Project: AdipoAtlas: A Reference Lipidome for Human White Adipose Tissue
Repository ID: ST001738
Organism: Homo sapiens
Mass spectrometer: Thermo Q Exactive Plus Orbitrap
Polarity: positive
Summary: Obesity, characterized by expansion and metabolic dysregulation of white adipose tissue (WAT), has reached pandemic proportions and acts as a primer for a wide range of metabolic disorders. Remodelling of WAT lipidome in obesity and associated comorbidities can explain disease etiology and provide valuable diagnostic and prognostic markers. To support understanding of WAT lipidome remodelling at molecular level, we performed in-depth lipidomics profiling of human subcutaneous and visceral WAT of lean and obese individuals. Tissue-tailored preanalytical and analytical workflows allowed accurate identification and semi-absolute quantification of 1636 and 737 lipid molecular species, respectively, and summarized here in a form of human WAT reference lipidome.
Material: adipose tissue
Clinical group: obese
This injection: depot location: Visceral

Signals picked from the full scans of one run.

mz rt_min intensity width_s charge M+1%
764.051 7.87 2.4e5 3 2 73
170.027 7.87 2.2e5 4 - -
807.560 7.87 1.9e5 6 1 33
704.183 7.87 1.8e5 7 - -
714.560 7.88 4.5e5 6 1 39
732.037 7.88 4.1e5 6 1 39
722.043 7.88 3.1e5 7 - -
402.264 7.90 2.3e5 5 - -
196.170 7.91 3.6e5 112 - -
442.228 7.91 2.6e5 8 - -
739.514 7.91 2.2e5 10 1 49
428.374 7.91 1.3e6 5 1 25
687.544 7.91 4.8e5 5 1 36
603.059 7.91 2.5e5 3 - -
715.540 7.91 2.1e5 5 2 102
711.541 7.92 8.4e5 7 1 43
636.496 7.92 4.2e5 8 1 47
364.257 7.92 3.1e5 5 2 39
703.533 7.92 2.9e5 3 - -
555.354 7.92 2.6e5 3 - -
726.057 7.92 2.4e5 8 - -
384.770 7.92 1.9e5 4 - -
721.585 7.93 5.6e5 6 1 45
155.129 7.93 4.3e5 7 - -
760.586 7.93 2.3e5 22 - -
708.532 7.94 2.5e5 6 2 116
164.128 7.95 1.8e6 7 - -
357.249 7.95 8.4e5 6 2 32
214.084 7.95 5.8e5 21 - -
369.773 7.95 1.7e5 5 2 65
158.013 7.96 1.4e6 5 - -
217.089 7.96 4.6e5 192 - -
713.499 7.96 3.6e5 5 1 52
697.526 7.98 2.0e6 7 1 46
673.528 7.98 1.5e6 6 1 38
661.528 7.98 6.5e5 5 1 38
262.982 7.98 4.8e5 52 - -
518.317 7.98 4.1e5 21 2 69
377.762 7.98 3.8e5 5 2 32
280.954 7.98 3.2e5 25 - -
177.055 7.98 4.8e5 27 - -
165.132 7.98 1.8e5 6 - -
574.043 7.99 2.4e5 10 - -
695.018 7.99 1.9e5 7 2 48
186.995 7.99 1.9e5 20 - -
414.358 7.99 1.8e5 6 - -
424.342 8.01 1.8e6 6 1 31
508.377 8.01 1.0e6 5 1 26
694.517 8.03 2.6e5 5 - -
214.095 8.04 4.5e5 9 - -
666.485 8.04 3.3e5 4 2 81
160.023 8.04 2.6e5 34 - -
562.344 8.04 2.0e6 20 2 50
719.570 8.04 1.7e6 6 1 43
506.361 8.04 1.6e6 6 1 27
685.468 8.04 1.4e6 6 1 42
363.746 8.04 9.3e5 7 2 45
717.554 8.04 4.3e5 6 1 31
837.682 8.04 4.1e5 15 - -
372.733 8.04 3.9e5 6 2 37
355.758 8.04 3.3e5 6 2 44
745.480 8.04 2.4e5 6 1 42
669.996 8.04 2.1e5 5 - -
603.393 8.04 1.8e5 12 3 71
891.570 8.04 1.7e5 3 - -
343.233 8.05 1.3e6 7 2 38
214.085 8.05 5.5e5 8 - -
159.030 8.06 3.3e5 104 - -
164.967 8.06 2.2e5 104 - -
180.978 8.08 1.3e6 18 - -
170.027 8.08 2.0e5 16 - -
544.340 8.09 1.2e6 9 1 30
566.322 8.09 2.1e5 5 1 32
402.349 8.09 1.8e5 6 - -
222.005 8.10 5.6e5 79 - -
494.361 8.10 2.2e5 5 - -
584.357 8.11 2.2e6 46 2 58
165.051 8.11 1.9e6 20 - -
398.327 8.11 1.5e6 6 1 25
546.354 8.12 7.8e5 6 1 29
691.539 8.12 1.8e5 5 1 39
502.327 8.15 8.2e5 6 1 27
183.062 8.15 4.3e5 25 - -
518.302 8.15 2.3e5 5 1 29
562.328 8.15 1.8e5 5 1 34
567.356 8.16 7.1e5 5 1 26
585.360 8.16 4.8e5 24 - -
528.394 8.17 1.2e6 6 - -
550.375 8.17 1.8e5 5 - -
158.013 8.18 1.7e6 52 - -
284.177 8.18 3.5e5 5 2 32
170.129 8.18 2.8e5 80 - -
370.295 8.20 8.2e5 8 1 25
180.979 8.22 1.3e6 14 - -
510.356 8.22 2.1e5 6 1 34
159.970 8.23 1.6e6 31 - -
372.311 8.23 1.1e6 6 1 25
214.086 8.23 6.7e5 11 - -
588.718 8.23 2.6e5 12 - -
189.073 8.23 2.3e5 15 - -
170.027 8.23 2.1e5 9 - -
158.973 8.23 7.2e5 33 - -
211.013 8.24 7.4e5 3 - -
572.371 8.24 1.8e5 5 1 38
235.913 8.25 3.0e5 15 - -
171.149 8.26 5.6e5 96 - -
550.387 8.26 3.6e5 7 1 21
214.098 8.26 1.8e5 11 1 25
568.340 8.27 6.4e5 7 1 34
588.383 8.28 2.5e5 15 - -
158.973 8.29 6.8e5 7 - -
184.073 8.30 6.2e5 6 - -
534.296 8.30 3.6e5 6 1 30
176.103 8.30 3.6e5 5 - -
368.280 8.30 2.7e5 7 1 21
518.322 8.30 1.6e6 6 1 27
153.114 8.30 3.6e5 4 - -
570.356 8.31 3.6e5 7 1 27
566.322 8.32 1.1e6 4 1 39
582.296 8.32 3.2e5 4 1 33
165.051 8.33 1.9e6 11 - -
562.327 8.33 1.2e6 4 1 24
486.255 8.33 5.3e5 8 1 23
622.339 8.33 2.3e5 6 1 28
459.268 8.33 2.3e5 49 - -
290.668 8.34 1.7e5 6 - -
494.324 8.35 6.8e5 6 1 31
542.337 8.35 2.1e5 5 - -
548.372 8.36 6.5e5 6 1 27
1074.745 8.36 5.6e5 5 1 56
540.331 8.36 5.4e5 21 2 67
482.324 8.36 4.5e5 5 1 24
1073.734 8.36 2.5e5 5 - -
545.859 8.36 2.4e5 4 - -
773.457 8.36 1.9e5 7 1 40
186.113 8.36 1.9e5 7 - -
159.970 8.37 1.6e6 8 - -
184.073 8.37 5.2e5 7 - -
407.189 8.38 7.2e5 7 1 17
293.182 8.38 4.9e5 6 2 37
611.390 8.38 2.4e5 5 1 44
594.486 8.38 2.3e5 5 1 45
280.655 8.38 1.7e5 4 2 37
1079.773 8.39 9.8e5 4 1 64
550.375 8.39 8.6e5 7 - -
627.368 8.39 7.0e5 6 1 30
560.311 8.39 6.0e5 7 1 37
587.453 8.39 4.8e5 5 1 37
1072.729 8.39 3.8e5 4 - -
430.265 8.39 2.8e5 6 1 26
1057.791 8.39 2.6e5 4 - -
544.851 8.39 2.4e5 5 - -
815.577 8.39 2.2e5 4 2 74
566.349 8.39 2.1e5 6 - -
620.324 8.39 1.9e5 6 - -
511.390 8.39 1.8e5 6 - -
289.660 8.39 1.8e5 3 - -
333.161 8.39 1.8e5 4 - -
284.177 8.41 8.3e5 7 2 33
258.110 8.41 7.8e5 20 - -
215.089 8.41 6.5e5 253 - -
214.084 8.41 6.0e5 19 - -
177.055 8.41 5.6e5 90 - -
216.096 8.41 4.6e5 298 - -
527.388 8.41 1.9e5 5 - -
548.875 8.41 1.9e5 6 - -
214.096 8.42 4.0e5 3 - -
636.359 8.42 1.7e5 8 - -
510.356 8.43 1.0e6 6 1 29
342.264 8.43 3.4e5 6 - -
344.280 8.44 5.6e5 6 1 20
528.338 8.44 2.1e5 3 1 32
592.470 8.44 2.0e5 6 1 44
542.322 8.45 2.4e6 6 1 31
558.296 8.45 5.4e5 6 1 36
468.309 8.45 1.9e5 6 - -
279.647 8.46 2.4e5 6 2 40
1046.714 8.47 2.0e5 6 1 63
508.340 8.47 2.0e5 6 1 28
314.020 8.49 2.2e5 15 - -
159.970 8.49 1.6e6 6 - -
1013.654 8.49 4.3e5 4 1 57
554.393 8.49 2.9e5 6 1 28
288.160 8.49 1.7e5 6 2 36
534.296 8.50 2.2e6 6 1 30
594.308 8.50 5.0e5 6 - -
276.652 8.50 3.5e5 6 2 29
159.031 8.50 3.4e5 25 - -
280.092 8.50 2.5e5 12 - -
267.647 8.51 2.8e5 6 2 33
515.314 8.51 2.7e5 5 2 93
253.037 8.52 2.2e5 43 - -
603.394 8.52 2.1e5 8 - -
153.114 8.53 1.8e5 6 - -
516.307 8.54 5.0e5 6 1 28
603.299 8.54 2.1e5 7 1 26
496.322 8.54 2.1e5 4 - -
219.171 8.55 2.4e5 6 - -
211.013 8.56 7.9e5 20 - -
158.973 8.58 7.6e5 21 - -
248.043 8.58 2.0e5 34 - -
482.324 8.59 2.2e6 6 1 25
606.872 8.59 1.3e6 49 2 43
180.979 8.59 1.2e6 21 - -
504.306 8.59 2.3e5 5 - -
603.059 8.61 1.8e5 17 - -
189.074 8.62 3.4e5 117 - -
211.013 8.63 7.8e5 5 - -
183.062 8.63 4.0e5 22 - -
166.086 8.64 8.2e5 35 - -
159.970 8.67 1.6e6 39 - -
468.309 8.67 8.5e5 6 1 27
562.344 8.70 6.6e5 22 2 54
316.249 8.70 5.2e5 6 1 20
314.233 8.70 1.8e5 10 1 25
153.114 8.71 2.2e5 4 - -
510.392 8.72 6.5e5 6 1 29
216.094 8.72 3.6e5 184 - -
154.059 8.73 1.1e6 7 1 6
170.033 8.74 4.9e5 7 - -
183.062 8.74 3.6e5 15 - -
508.377 8.75 1.5e6 7 1 30
230.045 8.75 1.8e5 6 - -
160.023 8.79 2.3e5 21 - -
211.013 8.81 7.6e5 6 - -
530.281 8.81 4.5e5 12 1 24
606.370 8.84 2.1e6 49 - -
329.316 8.84 2.5e5 6 1 24
451.215 8.85 3.4e5 6 1 16
474.291 8.85 1.7e5 6 1 27
618.069 8.86 1.8e5 8 - -
211.013 8.89 7.9e5 5 - -
180.979 8.90 1.1e6 63 - -
223.097 8.91 2.9e5 17 - -
550.351 8.91 2.0e5 29 - -
628.885 8.94 1.2e6 51 - -
310.201 8.94 1.9e5 7 1 26
211.013 8.95 7.7e5 2 - -
718.550 8.96 1.1e6 7 1 43
170.027 9.00 2.0e5 54 - -
210.059 9.00 8.4e5 23 - -
288.217 9.04 3.9e5 6 1 17
158.013 9.05 1.6e6 65 - -
584.357 9.08 6.6e5 22 2 60
184.003 9.12 2.6e5 181 - -
165.051 9.13 2.2e6 56 - -
301.285 9.13 7.9e5 7 - -
183.062 9.13 3.9e5 25 - -
160.023 9.15 2.3e5 36 - -
211.013 9.18 8.3e5 14 - -
211.013 9.24 8.0e5 3 - -
223.097 9.25 3.0e5 37 - -
628.383 9.26 1.8e6 49 1 25
286.201 9.26 8.9e5 7 1 15
211.013 9.26 8.7e5 7 - -
574.307 9.26 3.7e5 12 1 29
572.365 9.26 2.0e5 31 - -
167.049 9.30 3.6e5 45 - -
490.286 9.31 2.1e6 6 1 22
210.059 9.31 8.1e5 19 - -
166.086 9.32 2.4e5 8 - -
199.999 9.32 9.5e5 111 - -
650.396 9.36 1.7e6 48 2 66
183.062 9.36 4.2e5 25 - -
166.052 9.37 3.0e5 15 - -
159.031 9.38 3.2e5 15 - -
481.281 9.44 3.3e5 95 1 19
439.609 9.45 2.0e5 19 - -
260.186 9.51 4.5e5 6 1 14
606.370 9.53 6.8e5 24 2 63
176.023 9.58 3.6e5 21 - -
594.378 9.59 2.4e5 31 - -
211.013 9.66 9.4e5 21 - -
171.149 9.66 4.9e5 13 - -
159.030 9.67 2.8e5 4 - -
158.973 9.68 7.0e5 38 - -
176.023 9.69 3.2e5 34 - -
223.097 9.70 2.8e5 45 - -
164.967 9.70 1.9e5 23 - -
210.059 9.70 8.1e5 12 - -
616.391 9.71 2.6e5 31 - -
170.027 9.71 1.8e5 35 - -
534.313 9.74 1.1e6 7 1 22
211.013 9.75 8.0e5 5 - -
241.204 9.76 3.2e5 9 2 39
618.333 9.76 2.7e5 15 - -
228.069 9.79 5.0e5 39 - -
672.911 9.80 9.1e5 46 - -
167.049 9.81 3.5e5 25 - -
255.227 9.82 1.5e6 6 1 10
454.284 9.83 4.4e5 20 3 51
165.051 9.83 2.1e6 3 - -
156.079 9.83 2.0e5 9 - -
246.170 9.84 5.4e5 8 1 16
628.885 9.86 4.5e5 24 - -
210.059 9.88 8.2e5 25 - -
200.997 9.89 2.4e6 2 - -
165.051 9.89 2.0e6 9 - -
171.149 9.94 5.3e5 76 - -
628.383 9.95 6.9e5 24 1 31
159.031 9.95 2.9e5 10 - -
160.023 9.97 2.3e5 9 - -
211.013 9.98 9.0e5 15 - -
158.013 9.99 1.4e6 9 - -
183.062 10.01 3.8e5 26 - -
672.409 10.02 1.3e6 47 1 28
180.979 10.02 8.2e5 106 - -
165.051 10.03 2.0e6 3 - -
211.013 10.07 9.5e5 5 - -
167.049 10.07 3.4e5 22 - -
238.943 10.08 2.7e5 80 - -
228.069 10.11 4.8e5 28 - -
193.986 10.11 3.2e5 39 - -
160.023 10.11 2.5e5 41 - -
159.030 10.12 3.3e5 2 - -
158.013 10.13 1.5e6 10 - -
162.969 10.15 4.4e5 60 1 7
578.339 10.17 6.5e5 6 1 26
166.052 10.17 3.0e5 20 - -
469.294 10.18 3.0e5 44 - -
211.013 10.22 9.5e5 4 - -
235.173 10.22 8.6e5 7 1 12
158.154 10.22 6.1e5 109 - -
662.360 10.22 2.2e5 8 1 29
232.155 10.23 5.9e5 6 1 12
170.027 10.24 1.8e5 11 - -
638.404 10.25 2.1e5 30 1 35
503.796 10.25 1.9e5 72 1 20
210.059 10.26 7.3e5 6 - -
194.118 10.29 2.1e5 6 - -
170.027 10.30 1.8e5 8 - -
211.013 10.31 9.8e5 6 - -
650.396 10.33 7.0e5 23 2 65
159.031 10.34 3.2e5 7 - -
194.118 10.35 3.2e5 4 - -
214.084 10.36 6.3e5 9 - -
158.973 10.38 6.7e5 2 - -
211.013 10.39 1.0e6 5 - -
694.422 10.40 9.1e5 46 2 64
177.055 10.40 4.7e5 106 - -
158.973 10.40 6.7e5 5 - -
468.960 10.40 4.9e5 42 - -
503.294 10.43 4.1e5 81 - -
193.986 10.43 3.6e5 10 - -
170.027 10.44 1.9e5 3 - -
194.118 10.46 4.5e5 6 - -
695.425 10.46 3.1e5 18 - -
210.059 10.47 8.0e5 15 - -
162.969 10.47 3.8e5 5 - -
211.013 10.50 1.1e6 5 - -
716.435 10.53 5.2e5 46 - -
194.118 10.53 4.8e5 6 - -
660.417 10.55 2.1e5 25 2 78
158.973 10.56 6.9e5 8 - -
193.986 10.56 3.6e5 9 - -
162.969 10.56 3.5e5 4 - -
176.023 10.57 3.4e5 25 - -
211.013 10.58 1.0e6 4 - -
622.365 10.58 3.7e5 7 1 33
170.027 10.59 1.9e5 10 - -
223.097 10.61 2.8e5 8 - -
211.013 10.63 1.1e6 4 - -
176.023 10.64 3.2e5 15 - -
672.409 10.66 6.1e5 21 2 68
362.210 10.66 3.7e5 8 - -
165.051 10.66 2.3e6 31 - -
218.139 10.67 1.6e6 3 1 11
158.973 10.68 6.9e5 10 - -
159.031 10.69 3.2e5 4 - -
221.158 10.70 4.6e5 6 1 10
159.030 10.73 3.5e5 2 - -
160.023 10.73 2.3e5 4 - -
232.120 10.74 4.5e5 434 - -
716.937 10.74 4.0e5 45 2 44
170.027 10.74 1.7e5 6 - -
484.304 10.77 2.1e5 18 - -
483.635 10.79 5.1e5 43 3 83
159.030 10.79 3.0e5 4 - -
158.973 10.79 7.3e5 6 - -
162.969 10.81 3.7e5 32 1 8
170.027 10.81 1.8e5 2 - -
682.430 10.81 1.7e5 25 - -
158.013 10.84 1.5e6 36 - -
258.170 10.85 3.0e5 8 1 18
210.059 10.85 7.8e5 18 - -
498.645 10.86 4.0e5 43 - -
159.031 10.86 3.3e5 4 - -
233.112 10.87 2.1e5 150 - -
170.027 10.87 1.7e5 4 - -
233.915 10.88 5.8e5 141 - -
159.970 10.89 1.6e6 117 - -
211.013 10.89 1.2e6 15 - -
498.979 10.89 2.1e5 29 - -
165.051 10.90 2.2e6 10 - -
183.062 10.92 3.9e5 54 1 10
167.049 10.92 3.8e5 37 - -
228.069 10.93 5.0e5 53 - -
210.028 10.94 2.4e5 72 - -
342.212 10.97 3.5e5 6 1 9
229.155 11.00 4.1e5 8 1 15
